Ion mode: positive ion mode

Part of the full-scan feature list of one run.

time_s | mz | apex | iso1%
819 | 102.027 | 4.9e0 | -
820 | 101.068 | 1.8e1 | -
820 | 306.894 | 6.1e0 | -
821 | 619.408 | 7.1e0 | -
822 | 650.667 | 9.2e0 | -
823 | 101.074 | 2.6e1 | -
823 | 498.483 | 9.9e0 | -
823 | 494.456 | 7.1e0 | -
824 | 102.518 | 5.1e0 | -
825 | 113.973 | 2.5e1 | -
825 | 223.994 | 5.4e1 | -
825 | 137.971 | 2.8e1 | -
825 | 417.246 | 2.1e1 | -
825 | 580.566 | 9.1e0 | -
827 | 138.979 | 2.1e1 | -
827 | 512.489 | 7.5e0 | -
827 | 638.650 | 6.1e0 | -
828 | 113.019 | 4.3e1 | -
829 | 143.966 | 7.6e1 | -
829 | 100.960 | 9.1e0 | -
829 | 112.966 | 6.1e0 | -
830 | 149.993 | 1.4e1 | -
830 | 443.313 | 1.1e1 | -
830 | 553.549 | 6.1e0 | -
830 | 478.415 | 9.3e0 | -
830 | 652.685 | 9.1e0 | -
831 | 154.969 | 3.0e1 | -
831 | 103.967 | 5.1e0 | -
831 | 100.013 | 3.4e1 | -
832 | 532.481 | 6.5e0 | -
833 | 223.995 | 5.6e1 | -
833 | 245.897 | 2.0e1 | -
833 | 592.592 | 1.7e1 | -
833 | 541.172 | 1.4e1 | -
833 | 564.588 | 1.1e1 | -
833 | 516.468 | 5.5e0 | -
833 | 102.033 | 9.1e0 | -
834 | 141.992 | 5.7e1 | -
834 | 468.467 | 1.4e1 | -
834 | 108.025 | 7.6e0 | -
834 | 137.969 | 2.2e1 | -
835 | 141.003 | 5.2e1 | -
835 | 570.476 | 1.9e1 | -
835 | 195.994 | 1.1e1 | -
835 | 640.588 | 7.7e0 | -
835 | 487.350 | 1.5e1 | -
835 | 128.955 | 1.4e1 | -
836 | 112.520 | 3.7e1 | -
836 | 145.960 | 3.2e1 | -
836 | 101.009 | 1.4e1 | -
836 | 539.547 | 1.0e1 | -
837 | 630.600 | 1.2e1 | -
837 | 377.329 | 1.1e1 | -
837 | 182.972 | 7.6e1 | -
837 | 291.618 | 1.0e1 | -
837 | 114.075 | 7.1e0 | -
838 | 312.268 | 5.7e1 | -
838 | 438.408 | 1.9e1 | -
838 | 562.557 | 1.7e1 | -
838 | 113.017 | 3.7e1 | -
838 | 270.103 | 2.6e1 | -
838 | 537.184 | 2.3e1 | -
838 | 634.620 | 1.6e1 | -
838 | 496.483 | 1.4e1 | -
838 | 563.521 | 7.1e0 | -
839 | 452.440 | 1.9e1 | -
839 | 467.462 | 1.2e1 | -
839 | 101.506 | 1.1e1 | -
839 | 541.202 | 3.0e1 | -
839 | 113.963 | 2.1e1 | -
840 | 114.023 | 1.6e1 | -
841 | 447.257 | 6.6e1 | -
841 | 125.965 | 1.6e1 | -
841 | 101.964 | 1.0e1 | -
841 | 393.285 | 5.1e0 | -
842 | 562.535 | 1.4e1 | -
842 | 111.523 | 7.0e1 | -
842 | 113.021 | 3.5e1 | -
842 | 137.966 | 2.2e1 | -
842 | 241.889 | 2.1e1 | -
842 | 485.114 | 1.8e1 | -
842 | 178.992 | 1.5e1 | -
842 | 284.932 | 1.3e1 | -
842 | 457.228 | 1.2e1 | -
843 | 101.072 | 2.3e1 | -
843 | 602.553 | 1.6e1 | -
843 | 574.537 | 1.4e1 | -
843 | 465.269 | 9.6e1 | -
843 | 138.978 | 2.1e1 | -
843 | 154.963 | 1.9e1 | -
843 | 577.539 | 1.0e1 | -
844 | 115.967 | 3.0e1 | -
844 | 536.510 | 2.0e1 | -
844 | 663.472 | 1.6e1 | -
845 | 539.201 | 7.9e1 | -
845 | 566.586 | 2.6e1 | -
845 | 570.451 | 2.0e1 | -
845 | 574.537 | 1.4e1 | -
845 | 790.513 | 6.1e0 | -
845 | 112.518 | 3.8e1 | -
